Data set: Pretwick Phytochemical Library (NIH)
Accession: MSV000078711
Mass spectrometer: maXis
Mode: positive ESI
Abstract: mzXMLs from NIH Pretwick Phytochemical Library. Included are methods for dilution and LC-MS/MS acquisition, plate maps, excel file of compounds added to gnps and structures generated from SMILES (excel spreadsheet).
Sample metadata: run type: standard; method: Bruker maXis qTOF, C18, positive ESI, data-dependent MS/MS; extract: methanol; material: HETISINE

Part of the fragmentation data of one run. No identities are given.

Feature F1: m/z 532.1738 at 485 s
112.0125 27
123.0416 44
123.1166 40
149.1291 32
164.9518 27
172.9868 30
175.9522 33
182.8886 29
184.8831 33
200.0837 32
213.0028 27
264.9887 59
269.8610 40
298.9176 36
318.7928 26
331.1272 27
342.2507 30
361.1884 32
393.2968 27
419.1999 31
473.3110 29
483.3967 44
495.2972 100
499.2916 44
525.4506 26
529.3892 76
530.3344 31
530.3928 78

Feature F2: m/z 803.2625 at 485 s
171.0044 3
189.0134 4
226.9549 4
301.1395 21
302.1427 3
413.2145 2
413.2658 100
414.2669 25
415.2679 4

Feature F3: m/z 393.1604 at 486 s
115.0706 5
116.9872 4
121.0253 8
123.0504 5
123.9417 3
128.9547 5
134.9673 5
148.8424 5
148.8934 5
148.9694 5
149.0229 100
150.0263 29
151.0234 5
155.0366 5
167.0365 4
184.8967 4
198.1294 5
205.1063 5
208.0929 5
228.9706 4
229.0007 3
233.8816 4
235.1037 6
249.2631 3
276.1352 3
281.1786 3
304.9628 4
376.1562 4

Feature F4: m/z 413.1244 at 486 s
100.0747 41
117.8996 20
120.9577 33
137.0018 37
143.0006 29
144.0091 30
145.0188 23
151.1093 42
165.9299 39
171.0074 51
172.0094 23
181.8809 39
189.0135 100
190.0197 32
206.9434 32
236.9692 37
237.0335 27
248.9586 36
250.1471 30
274.1877 32
291.0118 33
301.1433 95
302.1370 26
324.3286 23
329.1711 26
336.0603 30
372.1797 28
411.2999 35

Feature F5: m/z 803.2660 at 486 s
123.0991 2
189.0113 8
203.1416 2
226.9725 2
261.1958 2
267.9291 2
301.1386 16
302.1437 9
357.9354 2
374.6681 2
406.3982 2
413.2659 100
414.2714 39
415.2679 7

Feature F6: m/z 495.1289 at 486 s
158.9644 52
164.9213 78
165.0926 70
179.8199 57
181.0470 78
184.8857 72
188.1204 53
230.8600 55
234.8050 62
259.0867 83
267.7793 53
302.1647 68
319.2091 63
324.8234 68
332.6540 57
362.2030 63
373.7748 53
374.2598 75
378.3097 65
403.6665 67
437.2386 60
439.2344 83
481.2292 58
487.9149 55
492.2239 68
492.4579 65
492.5684 72
493.3048 100

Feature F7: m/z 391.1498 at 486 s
95.9294 5
109.9557 4
121.0273 7
129.0249 5
134.0822 5
137.0099 5
146.1547 7
148.8838 7
149.0230 100
149.0806 6
149.9982 2
150.0262 11
151.0237 4
151.1852 2
156.8412 2
167.0341 4
184.1182 3
224.1210 5
241.1017 3
297.3371 4
331.1094 3
389.2304 2

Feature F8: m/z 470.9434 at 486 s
116.0534 64
122.0986 10
128.1459 21
162.0280 14
172.1158 100
173.0420 12
173.1152 31
174.1121 13
189.1291 15
197.9809 10
204.0874 11
205.0894 12
208.0759 10
223.1239 10
249.0654 17
250.0621 10
268.0211 13
270.0145 10
318.7825 10
361.1920 17
362.1840 11
362.2371 10
413.2660 15
414.2557 13
415.2812 12
417.2669 11
468.3149 14
469.3428 16

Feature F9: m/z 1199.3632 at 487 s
116.8474 24
149.9640 27
175.9524 35
206.1340 27
219.1765 100
220.1723 24
226.9575 25
238.1133 34
261.1829 31
413.2671 25
424.9493 27
477.3295 26
483.8174 26
488.8693 26
563.2535 30
619.3094 25
687.9744 27
716.4264 24
723.6529 24
751.7390 37
787.7446 27
872.6345 25
898.4687 24
899.6622 25
1091.8710 25
1185.5275 35
1186.9739 27
1197.7775 25

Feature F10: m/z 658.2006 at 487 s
134.0995 34
201.1346 85
202.0906 35
202.1288 32
206.1168 32
228.1396 91
231.0869 34
246.1495 75
274.1442 68
275.1488 30
292.1577 48
293.1572 40
330.1648 32
353.1842 32
374.1573 48
375.1626 50
413.2850 33
426.2597 100
465.3391 35
485.4955 34
486.2758 77
487.2496 32
546.3068 81
547.3015 33
557.6794 32
598.4093 77
599.4241 54
655.8615 36

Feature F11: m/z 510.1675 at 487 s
119.0847 62
122.0984 75
124.0771 46
158.9575 54
172.1182 100
174.1328 62
200.8673 60
207.0179 43
215.0933 54
218.9871 84
236.8803 46
287.1406 52
301.2106 57
312.8264 57
325.2361 92
335.9035 73
345.2363 43
367.7963 51
371.1639 71
374.1866 46
374.3060 51
381.7901 63
413.2517 48
467.2086 59
507.3183 51
508.3024 59
508.3338 52
508.4843 62

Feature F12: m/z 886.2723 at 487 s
109.1038 37
159.1025 28
172.7855 29
174.9374 31
226.9532 28
242.1567 30
260.0070 29
263.1325 27
289.2049 27
330.1869 32
342.8773 29
345.9133 28
347.7332 31
362.9192 29
371.1594 31
414.2638 27
423.1705 28
475.0840 33
495.2981 100
496.3039 46
503.2713 29
549.2560 27
744.5151 27
773.5313 36
779.5045 33
882.5812 33
883.5792 44
884.6035 71

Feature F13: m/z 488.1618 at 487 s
133.0873 62
163.0811 57
199.0970 54
249.0623 51
283.9825 43
284.8115 46
285.0669 54
301.1381 26
305.1335 51
307.7884 65
309.0642 37
331.1601 38
361.1946 100
385.9234 48
387.1952 66
399.0015 51
402.0446 37
402.1883 55
413.2113 49
417.2321 74
421.3260 37
433.2443 51
445.1985 78
473.3374 49
483.2484 26
485.3638 48
486.3622 42

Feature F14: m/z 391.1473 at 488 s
103.0329 4
106.0650 15
110.9220 5
121.0256 5
122.1029 14
149.0231 100
150.0294 12
150.0785 9
181.0924 11
181.1112 5
184.8777 15
189.1645 14
204.0954 15
226.9633 15
233.0058 16
272.9464 5
279.1511 25
315.1750 17
388.3864 16
389.1830 11

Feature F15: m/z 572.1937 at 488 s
129.9829 18
148.0446 19
151.0847 23
175.1118 41
187.1062 20
202.1205 47
203.0989 19
203.1244 25
204.1219 20
218.9133 20
226.9543 23
230.1185 26
231.1205 20
248.1269 96
249.1270 33
266.1407 83
288.1119 30
317.1788 37
400.2504 100
400.2834 27
401.2453 19
403.2424 21
443.2685 22
460.2682 37
461.2708 27
512.3677 49
569.2996 23
570.3465 21

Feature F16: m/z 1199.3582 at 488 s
215.1340 28
218.9869 29
219.1688 100
220.1879 27
226.9491 35
259.1666 69
294.2220 35
367.1703 36
413.2231 30
439.2090 27
526.1124 27
583.8699 29
619.2942 28
620.2894 33
675.3334 43
677.6401 29
731.4270 27
732.4080 30
785.3528 36
833.1869 29
841.4166 27
900.6150 31
921.5718 44
922.5928 63
923.5869 42
946.4786 25
1123.1855 28
1197.7766 28

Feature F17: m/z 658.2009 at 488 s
133.0947 35
145.0634 33
147.0838 33
150.1273 36
152.8316 37
160.1157 42
172.1174 39
203.1387 30
211.0954 31
228.1372 73
229.1122 33
246.1438 100
247.1453 38
253.9069 32
270.2437 32
272.1348 37
274.1477 65
292.1526 80
304.9629 31
348.0634 35
418.2836 49
426.2604 88
457.2852 31
486.2741 82
543.3360 31
546.3082 35
598.4095 63
599.4158 51

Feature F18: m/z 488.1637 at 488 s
128.9525 40
163.1038 53
175.0584 61
189.9619 46
288.1530 71
289.7838 40
301.1447 44
315.0761 47
333.2093 46
334.2601 53
347.0393 22
375.2035 57
391.2767 53
422.3272 47
424.7439 33
433.2274 42
440.8080 61
453.3230 35
485.3424 56
485.3939 100
486.3068 49
486.3463 38
486.3770 51

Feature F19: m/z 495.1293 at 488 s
128.1514 84
158.9561 56
168.0748 84
184.8886 55
198.9508 72
199.1109 53
201.8585 45
225.0215 61
249.7819 30
270.3124 69
281.1886 84
318.7894 64
343.1534 55
357.7469 19
357.9163 23
359.7523 34
363.7725 28
375.1610 44
414.1339 23
420.7621 38
421.9715 56
424.8218 75
465.2443 59
486.9961 34
487.9672 39
492.3030 41
493.2175 47
493.3064 100

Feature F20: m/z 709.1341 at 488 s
99.0400 29
112.8948 34
129.9806 29
173.0916 29
183.0906 38
266.1369 29
278.1199 30
279.1565 33
301.1758 31
313.0621 34
315.0549 32
320.2480 32
329.2390 32
339.3152 44
413.2838 35
481.2498 29
510.7100 31
510.9529 33
572.3903 40
597.8243 40
625.3862 32
632.7492 45
691.3817 36
705.5127 100
706.5025 32
707.4520 58
707.4978 38
707.5261 57

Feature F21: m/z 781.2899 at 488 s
163.1394 12
189.0177 10
194.1544 12
195.1791 13
219.9629 12
267.0983 12
281.1819 13
287.1505 11
301.1450 22
302.1368 11
311.2968 11
311.9186 10
371.1703 15
391.2786 86
392.2049 11
392.2881 39
393.2929 19
413.2642 100
414.2689 26
415.2079 12
439.1381 11
459.7870 10
490.3310 15
563.2294 10
713.4457 11
777.5710 16
778.5248 12
779.5620 12

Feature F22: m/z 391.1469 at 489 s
121.0285 17
137.0096 13
149.0226 100
150.0295 19
155.9721 12
162.0377 15
171.0055 16
177.1181 14
184.8883 16
185.0994 9
197.8628 16
212.1199 9
333.7467 9
389.2390 17
389.2767 6

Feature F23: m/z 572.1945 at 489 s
119.0519 19
145.0640 10
146.1014 10
147.1166 14
174.1292 24
175.1128 30
202.1207 57
204.1495 10
220.1319 19
221.1315 33
230.1192 12
248.1265 90
249.1265 46
265.9807 13
266.1377 100
267.1442 19
288.1198 24
317.1694 11
348.1451 33
399.7523 10
400.2421 72
401.2462 11
460.2635 98
461.2644 30
512.3691 44
513.3725 20
569.6612 11
570.4167 14

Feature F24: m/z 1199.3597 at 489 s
123.9349 21
163.1112 25
189.8218 24
219.1741 100
259.1630 31
435.1967 21
438.8622 21
529.3670 21
548.7371 23
564.2276 26
565.2378 21
619.2953 21
676.3652 21
732.3959 26
733.3791 29
734.8243 21
743.2486 22
788.4702 23
789.5201 24
898.4666 21
899.5843 22
907.9232 22
921.5841 51
922.5822 53
941.7011 21
1177.7255 21
1184.4218 21
1194.4915 21

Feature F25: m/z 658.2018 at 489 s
108.0873 32
128.9568 36
163.1086 30
191.0275 44
216.1039 32
223.9566 35
228.1347 45
229.1420 44
232.8900 34
246.1530 81
247.1376 43
255.1734 34
256.1419 34
274.0915 30
274.1543 35
283.2712 31
292.1520 40
310.1616 35
340.2832 35
343.1861 53
357.1781 32
374.1528 35
399.2471 32
426.2507 38
477.3241 32
486.2778 100
546.2900 33
598.4001 31

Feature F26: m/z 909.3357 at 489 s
180.1052 62
226.9494 66
226.9780 91
295.3219 63
330.1749 69
339.0978 59
347.1055 60
362.9353 74
422.7731 56
448.2304 56
461.2854 57
463.3138 75
477.3180 65
523.3732 60
537.4248 63
538.4450 57
539.4199 87
545.3622 60
566.7104 59
572.3721 74
680.4604 68
791.5515 66
804.1046 68
846.6308 75
852.5771 65
892.1422 56
906.5940 100
907.5754 97

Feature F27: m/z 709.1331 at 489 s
104.8468 41
158.1646 73
207.1148 40
218.9247 39
221.1567 46
226.9510 47
231.1348 46
233.0328 42
255.2339 55
287.9466 52
317.1138 49
328.6974 43
338.3548 44
344.0383 53
347.1722 41
418.2382 41
439.1375 48
482.3508 40
583.2368 44
592.3943 45
616.4683 44
637.3927 39
693.3383 39
694.3697 52
705.4734 100
705.5168 71
706.4935 72
707.4395 60

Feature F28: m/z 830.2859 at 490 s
129.9895 97
150.0441 65
155.0686 63
172.0716 62
193.1653 62
231.1257 62
241.1166 77
242.1499 69
270.1484 89
288.1594 65
292.1020 63
338.2193 63
346.1717 80
350.1676 61
384.0988 66
468.3009 65
489.3304 72
495.2226 100
538.3619 68
598.4206 100
657.5175 62
658.4290 65
662.4772 69
686.4441 63
719.4517 82
757.7792 76
770.5390 86
770.5770 92

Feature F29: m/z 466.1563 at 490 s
121.0932 67
137.9196 10
172.1134 27
203.1298 100
206.8971 55
242.8349 94
252.8831 76
297.8102 82
331.1811 76
338.2925 78
395.1852 67
421.0310 59
425.2930 80
434.0390 10
445.2856 63
463.2992 84

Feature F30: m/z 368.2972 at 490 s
138.1020 57
147.0701 38
184.8829 48
185.1103 47
193.0298 65
212.1272 9
263.0480 40
311.2963 74
324.3396 100
337.2099 62
337.2354 41
338.7356 60
349.1591 48
350.1676 26
351.1740 41
351.2075 57

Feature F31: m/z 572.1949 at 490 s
117.0711 16
148.8934 15
157.1053 17
157.9821 15
161.0918 21
174.1265 23
175.1109 48
189.1672 16
202.1241 72
203.0875 21
220.1357 29
230.1140 30
248.0936 21
248.1292 100
249.1299 34
266.1393 43
267.1462 19
288.1268 38
317.1658 21
348.1339 25
399.2332 24
400.2426 60
460.2642 84
461.2708 23
512.3709 72
513.3708 44
569.8613 16
570.3957 21

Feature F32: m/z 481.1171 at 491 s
95.0910 100
109.0974 84
141.9931 80
148.1100 79
167.1085 52
170.9874 75
176.1073 79
184.8872 66
194.1162 61
200.0583 36
202.1611 9
222.1084 52
238.0946 70
243.9405 32
244.9269 9
256.2654 88
329.1815 57
343.1385 30
365.9964 59
371.1739 61
440.3148 59
451.2361 86
477.3028 75
478.2947 54
478.5124 98
479.2964 64

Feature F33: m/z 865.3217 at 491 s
108.0998 72
175.9548 62
181.9531 82
184.8885 65
193.0189 94
201.0900 82
207.0176 66
207.0363 62
211.0259 69
213.0226 69
252.9942 77
276.1021 71
326.2666 63
332.1528 72
338.7250 69
351.1147 63
355.0564 65
401.2145 66
453.1533 68
461.3300 100
486.3373 86
519.3775 69
532.3024 63
548.0200 66
575.3478 85
815.0689 68
826.7074 75
862.5455 71

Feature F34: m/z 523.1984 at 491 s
122.0919 49
124.0592 53
130.1508 33
135.0020 43
181.0790 18
184.8885 21
185.8939 39
187.0898 38
252.8739 39
263.2065 38
270.3057 21
296.3355 29
298.3522 30
303.8342 55
339.1716 46
351.2042 35
369.2011 59
370.1470 42
370.2159 40
373.1513 48
385.1765 47
437.2215 36
477.2953 32
481.2791 100
482.2831 29
483.2976 33
483.3528 41
521.2933 41

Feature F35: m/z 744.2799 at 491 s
105.0528 23
159.0811 36
187.0775 51
205.0848 49
206.0966 29
223.0909 44
233.0793 83
251.0932 100
252.0975 40
269.1011 82
270.1086 44
288.1225 27
305.1669 38
403.2076 43
404.2088 34
460.2527 24
461.2736 33
515.3237 24
572.3845 47
575.3463 39
635.3668 24
684.5171 28
685.4939 28
687.4727 37
688.4815 25
693.3348 24
709.3729 39
742.5159 28

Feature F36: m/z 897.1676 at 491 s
102.0795 41
107.0471 97
147.0799 30
149.0618 28
149.0846 36
158.9568 27
163.1096 68
164.1148 34
177.1289 26
205.1215 31
217.1017 82
231.1041 38
233.0756 26
415.1677 46
423.8704 37
432.2128 31
472.2490 27
512.4249 31
563.2300 94
564.2366 62
619.2913 100
675.3430 52
676.3327 34
677.3674 28
731.4180 38
767.3762 30
824.4037 26
895.5834 59

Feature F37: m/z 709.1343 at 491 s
128.0793 27
150.1028 31
158.9718 50
190.1704 43
200.9489 33
250.1439 34
362.9188 27
371.1624 43
437.2673 42
450.8091 28
457.1446 38
496.2763 31
516.4334 29
527.2632 31
529.1982 37
567.2418 28
572.3918 43
592.3862 31
593.4185 39
618.7491 39
649.4541 33
653.3248 31
661.4742 35
705.3878 39
705.5131 72
706.8052 39
707.3661 39
707.4816 100

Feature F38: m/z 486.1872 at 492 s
116.0550 13
120.9688 12
139.0772 17
146.9427 13
209.2232 12
253.8217 13
260.1710 13
261.0963 12
262.1038 48
263.0973 12
265.0573 11
284.8219 11
319.2450 11
329.2436 12
331.1749 14
341.1072 11
343.7516 12
347.2439 12
374.1639 12
374.2300 100
374.8380 11
375.2328 38
411.9827 13
437.4139 15
458.3933 13
466.3792 15
474.0786 10
483.3710 12

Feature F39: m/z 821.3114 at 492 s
105.0612 66
205.0954 100
212.0279 63
226.9577 82
233.0883 74
261.1639 69
277.1090 66
279.0852 81
284.1505 76
334.1807 60
357.1530 65
374.2332 92
391.2635 76
433.3607 60
487.3604 60
527.5067 65
547.7137 66
567.8974 65
585.4085 60
600.4269 74
634.7495 82
656.0660 71
674.1590 95
751.5084 69
765.5816 63
817.5116 61
817.6240 81
818.6431 74

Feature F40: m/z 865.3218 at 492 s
202.1361 55
207.1212 52
209.1714 53
210.9946 59
213.2003 44
223.0617 49
225.0585 64
263.1328 46
286.8981 53
299.0628 58
311.1148 85
339.1472 44
371.0997 45
371.1479 44
430.2878 45
462.3263 49
473.1084 57
477.3822 59
532.3127 47
547.2574 100
596.3130 45
793.5359 45
801.5753 46
807.9553 49
861.6069 55
862.6053 52
863.0433 46
863.5958 63

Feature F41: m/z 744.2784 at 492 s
187.0755 19
189.0880 36
205.0862 28
215.0673 47
226.9590 19
233.0826 40
234.1548 24
246.2343 23
251.0933 82
252.0989 19
269.1024 100
272.1330 25
305.1565 29
308.1469 25
460.2653 18
461.2690 24
463.2208 19
572.3939 42
575.3503 30
628.4699 21
630.3885 19
635.3823 22
684.5135 31
685.4987 25
687.4805 65
688.4915 39
709.3876 48
742.5297 41

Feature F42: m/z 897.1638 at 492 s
107.0500 89
133.0622 28
149.0634 29
163.1118 50
164.1157 40
189.1430 27
205.1198 48
206.1276 36
213.0957 25
217.1039 44
226.9577 27
245.1424 24
269.2047 28
317.7638 24
394.2731 24
415.1834 42
416.1782 25
472.2690 26
513.2180 24
563.2255 100
564.2152 68
619.2862 46
620.2951 38
675.3473 67
676.3673 31
713.3035 24
732.4253 33
767.3448 37

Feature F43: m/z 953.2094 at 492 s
107.0483 31
119.0892 22
147.0851 21
149.0606 36
163.1118 70
205.1242 63
231.0992 19
236.1246 20
287.1657 31
305.1755 19
415.1741 31
452.1550 21
471.2336 24
477.2126 19
477.3474 20
513.2399 24
527.3604 24
563.2289 84
564.2362 31
565.2183 22
619.2883 100
620.2979 22
675.3495 51
676.3525 24
694.3272 20
731.4200 67
732.4283 21
733.3977 24

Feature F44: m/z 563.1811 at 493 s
105.0612 16
106.9505 19
145.9600 22
173.0792 20
184.8858 24
188.9541 14
236.1246 16
239.9876 21
281.3026 30
283.2722 18
310.3114 14
357.1605 25
359.2134 31
360.8372 15
376.4543 12
379.9688 17
413.2684 15
434.1068 23
468.2852 18
479.3107 19
505.3368 21
543.8406 23
554.1793 13
557.4356 19
560.1691 19
560.3434 18
561.2908 22
561.4065 100

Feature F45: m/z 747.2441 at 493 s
177.0882 2
187.0733 3
205.0837 3
233.0779 4
251.0892 7
252.0954 3
269.1011 11
315.0571 2
387.2099 2
403.2070 2
441.2864 2
627.4553 2
653.3188 5
687.4794 4
688.4844 4
693.3473 12
694.3588 5
695.3507 4
709.3780 100
710.3816 22
711.3792 14
744.5352 5
745.5421 4

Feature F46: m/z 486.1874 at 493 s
111.1129 83
182.8862 85
184.8806 70
221.8311 11
262.1198 80
263.1294 78
264.1150 65
282.9605 59
321.1280 59
355.8600 52
374.2327 89
375.2305 100
399.2799 56
416.2878 59
472.5195 83
483.3671 98
484.3649 59

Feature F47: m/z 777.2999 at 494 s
129.9785 46
205.0439 42
221.0744 54
223.1091 61
232.0501 52
239.1618 44
255.1328 42
255.2250 83
283.0844 54
371.1725 77
375.1846 52
436.0951 61
441.2975 57
461.1199 51
491.9724 45
501.3445 60
503.1822 62
571.2980 45
605.3426 57
660.6923 45
663.3949 57
663.4435 54
665.4329 50
717.5190 50
765.3828 48
773.4983 46
774.5208 57
775.5308 100

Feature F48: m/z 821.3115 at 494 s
121.0650 100
123.0991 73
158.9595 73
159.9698 71
226.1457 69
226.9606 83
234.1559 83
255.1487 94
262.1295 92
279.0902 85
283.9893 90
302.9922 71
314.1656 75
326.1557 81
373.1595 79
437.2430 81
443.2899 85
469.9186 71
477.3164 69
566.4418 65
599.6469 85
706.5205 67
754.5740 69
755.6240 85
756.5872 77
800.4931 71
818.5532 92
819.5937 92

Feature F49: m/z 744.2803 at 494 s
133.1011 16
159.0854 16
161.0999 22
177.0917 32
187.0755 31
189.0880 20
205.0857 41
223.0976 35
233.0814 39
236.1305 16
251.0904 100
269.1026 65
308.1464 19
348.1409 33
403.1968 19
460.2738 18
461.2695 20
463.2339 19
514.3106 17
515.3415 34
523.3046 21
572.4020 25
575.3529 19
631.3839 15
632.4233 27
687.4845 31
709.3837 18
742.5303 19

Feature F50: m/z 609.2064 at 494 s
129.9876 27
149.0369 26
188.1478 25
212.1118 36
251.9636 24
252.8747 30
276.1694 35
283.2619 29
284.2677 24
293.0969 34
296.2263 29
335.0724 27
358.0936 29
370.2126 34
383.1954 37
395.1467 29
427.7110 27
434.2599 29
463.3236 25
501.0905 26
502.4547 35
523.3866 28
569.9715 30
584.6619 32
605.4241 100
606.3977 29
606.6802 25
607.3853 66

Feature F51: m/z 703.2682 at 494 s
161.9316 11
194.1128 11
223.0703 11
225.0903 12
226.9514 14
321.1213 11
405.1941 18
421.8857 11
455.8819 11
461.2580 13
479.1137 12
479.2633 37
480.2547 18
504.2091 11
535.3929 14
582.6611 11
591.3881 100
591.5586 11
592.3878 62
612.9166 11
644.0438 13
647.4374 13
648.0757 11
648.4709 14
682.3909 11
700.3966 20
701.5004 23
701.7193 12
